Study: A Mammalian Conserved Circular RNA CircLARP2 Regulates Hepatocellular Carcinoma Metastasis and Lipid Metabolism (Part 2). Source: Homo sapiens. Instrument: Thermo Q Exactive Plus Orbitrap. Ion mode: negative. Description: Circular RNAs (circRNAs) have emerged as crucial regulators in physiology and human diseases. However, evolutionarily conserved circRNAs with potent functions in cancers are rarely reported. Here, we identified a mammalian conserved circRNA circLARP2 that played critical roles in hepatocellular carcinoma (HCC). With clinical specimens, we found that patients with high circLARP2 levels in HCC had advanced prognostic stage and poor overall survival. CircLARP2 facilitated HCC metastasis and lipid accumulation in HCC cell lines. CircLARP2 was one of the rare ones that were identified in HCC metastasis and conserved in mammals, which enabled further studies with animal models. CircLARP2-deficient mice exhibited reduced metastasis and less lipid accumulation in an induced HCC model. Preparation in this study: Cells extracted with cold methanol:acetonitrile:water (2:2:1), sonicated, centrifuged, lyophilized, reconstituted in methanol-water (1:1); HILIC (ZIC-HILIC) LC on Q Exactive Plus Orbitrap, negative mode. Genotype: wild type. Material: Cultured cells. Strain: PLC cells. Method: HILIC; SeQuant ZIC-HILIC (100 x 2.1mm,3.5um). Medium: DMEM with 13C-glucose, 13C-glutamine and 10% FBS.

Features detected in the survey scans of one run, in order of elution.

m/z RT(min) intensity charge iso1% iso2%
608.443 6.71 2.5e5 1 35 -
604.429 6.71 2.2e5 1 36 -
264.263 6.71 2.0e5 - - -
602.423 6.71 1.9e5 1 49 -
382.346 6.71 1.8e5 1 26 -
415.204 6.71 1.8e5 1 40 26
567.426 6.71 1.7e5 - - -
142.925 6.71 1.7e5 - - -
471.235 6.71 1.7e5 - - -
573.446 6.71 1.7e5 - - -
337.267 6.71 1.6e5 - - -
114.949 6.71 1.6e5 - - -
625.381 6.71 1.6e5 - - -
174.951 6.71 1.6e5 - - -
621.427 6.71 1.5e5 - - -
433.113 6.71 1.5e5 - - -
412.196 6.71 1.5e5 - - -
267.273 6.71 9.4e5 1 19 -
263.260 6.71 5.9e5 - - -
303.200 6.71 3.5e5 1 20 -
613.398 6.71 2.6e5 1 48 36
197.049 6.71 2.6e5 - - -
559.399 6.71 2.4e5 1 25 -
271.287 6.71 2.4e5 - - -
625.441 6.71 1.7e5 - - -
401.241 6.71 1.7e5 1 27 -
371.153 6.72 9.4e5 - - -
354.150 6.72 2.9e5 - - -
335.261 6.72 2.9e5 - - -
101.924 6.72 2.2e5 - - -
403.248 6.72 2.2e5 - - -
413.197 6.72 1.6e5 - - -
383.193 6.72 1.5e5 - - -
493.246 6.73 1.6e5 - - -
299.259 6.74 4.3e5 1 21 -
471.151 6.74 3.6e5 - - -
384.161 6.74 3.5e5 - - -
595.170 6.74 3.3e5 - - -
539.139 6.74 2.0e5 1 31 32
198.864 6.74 1.6e5 - - -
663.158 6.74 1.6e5 - - -
452.923 6.75 1.1e6 1 10 -
192.929 6.75 9.5e5 1 4 36
190.928 6.75 7.5e5 - - -
334.906 6.75 5.5e5 1 11 -
266.919 6.75 3.9e5 - - -
326.903 6.75 3.2e5 - - -
470.881 6.75 2.1e5 1 23 -
362.938 6.75 2.1e5 - - -
258.916 6.75 2.1e5 - - -
464.878 6.75 2.0e5 - - -
262.912 6.75 1.9e5 - - -
342.873 6.75 1.8e5 - - -
274.886 6.75 1.6e5 - - -
430.925 6.75 1.5e5 - - -
396.891 6.75 7.1e5 - - -
328.904 6.75 7.0e5 - - -
520.910 6.75 6.2e5 1 10 -
402.894 6.75 4.5e5 1 20 -
394.890 6.75 3.4e5 - - -
260.916 6.75 3.3e5 - - -
588.898 6.75 3.1e5 - - -
374.906 6.75 2.9e5 - - -
330.899 6.75 2.6e5 - - -
442.894 6.75 2.4e5 - - -
398.886 6.75 2.4e5 - - -
240.929 6.75 1.9e5 - - -
230.869 6.75 1.8e5 - - -
129.976 6.75 1.7e5 - - -
170.944 6.75 1.7e5 - - -
102.933 6.75 1.5e5 - - -
306.919 6.75 6.3e5 - - -
238.932 6.75 6.2e5 - - -
525.380 6.75 4.8e5 - - -
201.859 6.75 3.0e5 - - -
308.916 6.75 1.9e5 - - -
526.383 6.77 1.6e5 - - -
555.205 6.77 1.5e5 - - -
391.289 6.78 1.8e5 - - -
503.170 6.78 1.6e5 1 45 -
427.179 6.79 3.3e5 1 30 -
291.282 6.79 9.0e5 1 29 -
553.198 6.79 7.4e5 1 25 -
469.284 6.79 7.0e5 1 30 -
297.302 6.79 6.7e5 - - -
134.895 6.79 6.5e5 - - -
426.171 6.79 5.8e5 - - -
662.422 6.79 5.8e5 1 51 27
400.148 6.79 5.8e5 1 25 30
379.179 6.79 4.4e5 - - -
393.214 6.79 4.0e5 1 21 -
513.310 6.79 3.9e5 - - -
395.220 6.79 3.9e5 - - -
665.430 6.79 3.0e5 1 50 40
459.327 6.79 3.0e5 1 44 -
653.474 6.79 2.6e5 1 40 25
736.138 6.79 2.4e5 - - -
789.450 6.79 2.2e5 1 37 27
557.336 6.79 2.1e5 - - -
397.227 6.79 2.0e5 - - -
721.462 6.79 2.0e5 1 47 30
361.276 6.79 1.9e5 - - -
429.263 6.79 1.5e5 - - -
431.270 6.79 1.5e5 - - -
423.327 6.79 5.4e5 1 42 -
289.275 6.79 5.0e5 1 29 -
646.427 6.79 3.9e5 1 67 39
380.166 6.79 2.1e5 - - -
287.269 6.79 2.0e5 - - -
468.182 6.79 1.9e5 1 39 -
299.309 6.79 1.8e5 - - -
363.283 6.79 1.7e5 - - -
429.179 6.80 7.8e5 1 24 36
495.166 6.80 1.8e5 - - -
357.280 6.81 6.6e5 1 31 -
359.287 6.81 5.4e5 1 24 19
497.167 6.81 3.9e5 1 21 -
410.176 6.81 4.0e5 1 30 -
466.330 6.81 1.9e5 - - -
621.186 6.82 3.5e5 1 24 -
689.173 6.82 2.7e5 1 22 -
469.340 6.82 1.6e5 - - -
565.154 6.82 2.0e5 1 34 43
633.142 6.82 1.9e5 1 22 43
242.943 6.84 1.7e5 - - -
447.333 6.85 3.9e5 1 29 -
460.853 6.85 1.6e5 - - -
146.938 6.86 6.9e5 - - -
182.900 6.86 1.7e5 - - -
146.923 6.86 7.6e5 - - -
482.837 6.86 3.0e5 1 20 -
313.909 6.86 2.3e5 - - -
148.919 6.87 3.2e5 - - -
102.933 6.88 2.6e5 - - -
461.364 6.88 1.9e5 1 32 -
900.603 6.88 1.7e5 1 77 -
403.306 6.89 7.8e5 1 24 -
457.226 6.89 5.1e5 1 32 -
258.916 6.89 3.7e5 - - -
136.894 6.89 2.4e5 - - -
454.850 6.89 1.8e5 - - -
104.929 6.89 1.6e5 - - -
393.278 6.89 7.1e5 1 26 32
134.895 6.89 6.6e5 - - -
129.936 6.89 2.9e5 - - -
136.892 6.89 2.5e5 - - -
440.223 6.89 2.4e5 1 38 -
394.890 6.90 8.4e5 - - -
174.956 6.90 5.0e5 - - -
462.878 6.90 2.8e5 - - -
381.174 6.90 2.5e5 - - -
449.306 6.90 2.0e5 - - -
190.928 6.90 1.0e6 - - -
102.957 6.90 6.8e5 - - -
326.903 6.90 5.7e5 1 8 -
173.926 6.90 1.7e5 - - -
386.862 6.91 4.2e5 - - -
185.911 6.91 1.6e5 - - -
598.853 6.91 1.8e5 - - -
180.899 6.91 1.7e5 - - -
102.957 6.93 6.0e5 - - -
742.831 6.93 1.5e5 - - -
148.939 6.93 2.1e5 - - -
342.872 6.93 3.5e5 1 13 -
188.903 6.93 3.3e5 - - -
270.862 6.93 2.3e5 1 29 -
184.916 6.93 2.3e5 - - -
274.885 6.94 2.8e5 - - -
307.264 6.94 2.5e5 1 21 -
309.271 6.94 2.1e5 - - -
478.847 6.94 2.0e5 - - -
335.907 6.94 1.6e5 - - -
102.957 6.94 6.4e5 - - -
384.862 6.95 1.8e5 - - -
897.592 6.96 1.6e5 - - -
293.289 6.96 1.5e5 - - -
283.255 6.96 1.9e5 - - -
295.295 6.96 1.6e5 - - -
282.883 6.96 1.5e5 - - -
146.938 6.97 6.4e5 - - -
102.949 7.00 1.9e5 - - -
118.927 7.00 2.2e5 - - -
464.878 7.01 8.5e5 - - -
260.916 7.01 8.0e5 1 5 -
530.865 7.01 1.7e5 - - -
195.033 7.01 1.5e5 - - -
403.306 7.02 8.5e5 1 22 -
393.278 7.02 7.8e5 1 20 29
489.216 7.02 3.6e5 - - -
440.223 7.02 2.6e5 - - -
307.264 7.06 4.8e5 1 23 -
309.271 7.06 3.3e5 1 15 14
320.871 7.06 1.8e5 - - -
596.394 7.06 1.5e5 - - -
437.342 7.07 2.0e5 1 36 -
262.912 7.08 3.6e5 - - -
414.850 7.08 2.1e5 - - -
102.957 7.08 6.7e5 - - -
346.862 7.09 2.0e5 - - -
410.860 7.09 2.8e5 - - -
508.377 7.11 1.8e5 - - -
340.940 7.13 1.8e5 - - -
158.978 7.14 1.9e5 - - -
285.877 7.14 3.5e5 - - -
194.924 7.14 6.1e5 - - -
395.259 7.16 2.3e5 - - -
443.247 7.16 6.3e5 1 29 -
915.600 7.16 2.3e5 - - -
102.957 7.17 7.1e5 - - -
590.825 7.19 1.8e5 - - -
532.866 7.19 6.6e5 - - -
600.854 7.19 5.9e5 - - -
668.841 7.19 4.6e5 - - -
388.858 7.19 2.7e5 - - -
550.825 7.19 1.9e5 - - -
670.837 7.19 1.8e5 - - -
333.280 7.19 1.6e5 - - -
335.907 7.21 2.0e5 - - -
324.877 7.21 2.5e5 - - -
170.944 7.21 3.4e5 - - -
318.875 7.21 2.5e5 - - -
602.849 7.21 2.2e5 - - -
185.911 7.22 1.7e5 - - -
196.937 7.22 1.6e5 - - -
118.927 7.22 1.8e5 - - -
113.989 7.24 3.3e5 - - -
312.909 7.25 1.0e6 - - -
265.951 7.25 1.7e5 - - -
580.867 7.25 2.7e5 - - -
220.846 7.26 1.5e5 - - -
918.807 7.26 1.6e5 - - -
470.881 7.27 9.1e5 - - -
330.899 7.27 7.0e5 - - -
129.976 7.27 3.5e5 - - -
361.302 7.28 4.5e5 1 22 -
359.295 7.28 4.1e5 1 33 -
363.309 7.28 2.7e5 1 26 -
215.921 7.28 2.6e5 - - -
460.853 7.28 2.2e5 - - -
333.938 7.29 2.3e5 - - -
223.841 7.30 3.1e5 - - -
158.978 7.30 2.1e5 - - -
804.817 7.31 2.1e5 - - -
401.925 7.31 1.9e5 - - -
385.939 7.32 3.8e5 - - -
810.819 7.32 1.7e5 - - -
674.844 7.33 3.8e5 - - -
118.927 7.33 1.8e5 - - -
664.815 7.33 1.6e5 - - -
313.909 7.35 2.3e5 - - -
648.854 7.35 1.7e5 - - -
181.976 7.35 1.7e5 - - -
376.903 7.36 3.2e5 - - -
296.890 7.36 2.5e5 - - -
580.398 7.38 3.8e5 1 21 -
527.395 7.38 2.6e5 1 25 -
409.311 7.39 5.2e5 1 29 -
282.883 7.39 1.9e5 - - -
102.957 7.40 7.3e5 - - -
398.886 7.41 8.7e5 - - -
510.882 7.41 8.2e5 - - -
578.869 7.41 7.9e5 - - -
792.860 7.41 6.4e5 - - -
430.925 7.41 4.1e5 - - -
714.844 7.41 3.9e5 - - -
392.865 7.41 2.9e5 - - -
512.879 7.41 2.7e5 - - -
634.888 7.41 1.8e5 1 25 -
546.835 7.41 1.6e5 - - -
471.882 7.41 1.5e5 - - -
386.940 7.41 1.5e5 - - -
538.869 7.42 8.0e5 1 20 -
102.957 7.42 7.1e5 - - -
362.938 7.42 4.8e5 - - -
860.848 7.42 3.7e5 - - -
466.873 7.42 3.3e5 - - -
736.829 7.42 3.1e5 - - -
742.831 7.42 2.8e5 1 18 -
528.840 7.42 2.1e5 - - -
596.828 7.42 1.7e5 - - -
724.873 7.42 9.4e5 1 18 5
374.906 7.42 9.1e5 1 6 -
266.919 7.42 8.7e5 - - -
226.963 7.42 8.4e5 - - -
606.856 7.42 5.7e5 - - -
498.913 7.42 3.2e5 - - -
104.954 7.42 3.0e5 - - -
294.950 7.42 2.8e5 - - -
250.964 7.42 2.0e5 - - -
469.913 7.42 1.5e5 - - -
646.857 7.42 5.5e5 - - -
240.929 7.42 4.8e5 - - -
782.832 7.42 3.4e5 - - -
444.891 7.42 2.9e5 - - -
850.819 7.42 1.9e5 - - -
442.894 7.43 9.2e5 - - -
199.931 7.43 2.8e5 1 14 -
534.861 7.43 2.6e5 - - -
566.900 7.43 2.5e5 - - -
421.311 7.43 6.2e5 1 28 -
928.835 7.43 2.5e5 - - -
505.332 7.44 2.8e5 1 34 -
249.964 7.45 5.1e5 - - -
582.414 7.46 2.6e5 1 35 -
827.164 7.46 1.8e5 - - -
623.201 7.46 3.5e5 1 32 -
691.189 7.46 2.7e5 1 34 -
759.176 7.46 1.8e5 - - -
635.158 7.46 1.7e5 1 31 39
499.182 7.47 2.0e5 - - -
412.192 7.47 1.6e5 1 32 -
505.185 7.47 1.6e5 - - -
473.282 7.48 9.2e5 1 33 7
420.242 7.48 7.1e5 1 39 -
431.194 7.48 5.5e5 1 19 31
134.894 7.48 5.2e5 - - -
725.493 7.48 3.9e5 - - -
793.480 7.48 2.6e5 1 42 14
199.851 7.48 2.3e5 - - -
556.217 7.48 2.0e5 1 37 -
296.307 7.48 1.9e5 - - -
393.223 7.49 1.9e5 - - -
589.518 7.49 2.7e5 1 32 -
295.304 7.49 9.1e5 - - -
297.311 7.49 8.8e5 1 16 -
160.935 7.49 6.3e5 - - -
114.934 7.49 6.3e5 - - -
293.298 7.49 6.2e5 1 28 -
117.919 7.49 6.1e5 - - -
156.981 7.49 5.9e5 - - -
132.923 7.49 4.9e5 - - -
428.187 7.49 4.2e5 - - -
650.458 7.49 4.0e5 1 54 30
402.163 7.49 3.9e5 1 28 29
657.505 7.49 3.8e5 1 39 -
113.926 7.49 3.4e5 - - -
291.291 7.49 3.2e5 - - -
197.049 7.49 2.5e5 - - -
397.236 7.49 2.5e5 - - -
195.033 7.49 2.2e5 - - -
363.292 7.49 1.9e5 - - -
470.197 7.49 1.8e5 - - -
726.496 7.49 1.7e5 1 50 -
365.298 7.49 1.6e5 - - -
136.891 7.49 1.5e5 - - -
555.214 7.50 7.2e5 - - -
128.950 7.50 5.2e5 - - -
299.318 7.50 5.0e5 - - -
666.453 7.50 4.9e5 1 44 19
381.195 7.50 3.3e5 - - -
395.229 7.50 2.6e5 1 26 -
669.461 7.50 2.1e5 1 37 30
399.243 7.50 2.0e5 - - -
159.939 7.50 1.8e5 - - -
126.930 7.50 1.6e5 - - -
361.285 7.50 1.6e5 - - -
289.284 7.50 1.5e5 - - -
433.286 7.50 1.5e5 - - -
134.894 7.51 4.9e5 - - -
400.186 7.51 3.4e5 1 31 -
628.321 7.51 2.2e5 - - -
459.327 7.52 2.0e5 - - -
321.320 7.52 1.6e5 - - -
560.333 7.52 4.5e5 1 24 -
201.859 7.52 2.7e5 - - -
323.327 7.52 1.9e5 - - -
325.333 7.52 1.5e5 - - -
379.274 7.53 1.8e5 1 24 -
230.869 7.53 1.8e5 - - -
377.268 7.53 1.7e5 - - -
447.261 7.53 1.7e5 1 35 -
691.189 7.53 2.0e5 1 21 -
148.061 7.54 5.6e5 - - -
136.894 7.55 1.7e5 - - -
464.878 7.57 7.3e5 - - -
398.886 7.57 7.0e5 - - -
260.916 7.57 6.8e5 - - -
600.854 7.57 4.9e5 - - -
394.890 7.57 4.8e5 - - -
326.903 7.57 3.2e5 - - -
534.861 7.57 2.4e5 - - -
174.956 7.57 1.9e5 - - -
129.936 7.57 1.5e5 - - -
190.928 7.57 5.1e5 - - -
668.841 7.57 3.9e5 - - -
146.938 7.57 3.2e5 - - -
885.551 7.57 1.8e5 - - -
134.894 7.58 5.6e5 - - -
383.189 7.58 4.0e5 - - -
399.184 7.58 2.0e5 1 28 -
136.891 7.58 1.9e5 - - -
670.837 7.58 1.9e5 - - -
118.900 7.58 1.7e5 - - -
532.866 7.59 5.4e5 - - -
466.873 7.59 3.1e5 - - -
194.924 7.60 4.5e5 - - -
148.919 7.60 2.4e5 - - -
619.445 7.60 1.5e5 - - -
602.849 7.61 2.3e5 - - -
397.332 7.61 1.6e5 - - -
